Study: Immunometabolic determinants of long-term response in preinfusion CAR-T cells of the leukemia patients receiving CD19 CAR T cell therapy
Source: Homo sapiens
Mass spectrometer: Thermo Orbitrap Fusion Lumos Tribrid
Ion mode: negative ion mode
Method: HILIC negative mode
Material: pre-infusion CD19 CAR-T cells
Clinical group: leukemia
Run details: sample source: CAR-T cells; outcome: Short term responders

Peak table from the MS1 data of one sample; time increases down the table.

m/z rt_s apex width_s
112.990 878 8.3e4 3
116.934 878 4.4e4 16
281.997 878 3.4e4 12
269.176 878 3.1e4 23
157.051 878 1.1e5 87
171.066 878 8.7e4 264
89.814 878 3.4e4 65
124.004 879 3.2e4 52
113.994 879 7.9e4 6
75.009 880 3.1e5 3
202.061 880 2.3e5 15
143.071 880 1.5e5 306
129.031 880 1.0e5 122
225.149 880 3.0e4 14
292.946 881 2.9e5 105
265.947 881 1.5e5 113
336.899 881 1.4e5 105
294.179 881 1.4e5 129
174.954 881 1.0e5 115
202.056 881 1.1e5 6
345.155 881 2.8e4 43
202.109 882 6.2e4 6
112.999 882 2.6e5 68
112.981 882 4.7e4 5
234.921 883 2.8e5 118
202.114 883 5.6e4 4
241.071 883 3.0e4 5
311.169 883 1.9e5 106
202.099 883 1.4e5 3
202.047 883 8.3e4 6
300.968 884 9.6e4 101
297.153 884 8.4e4 100
113.994 885 9.8e4 6
202.036 886 4.7e4 8
202.113 886 3.9e4 8
102.010 887 5.7e4 94
85.006 887 2.9e4 12
158.912 887 9.6e4 116
288.013 887 2.9e4 8
160.936 888 2.3e5 127
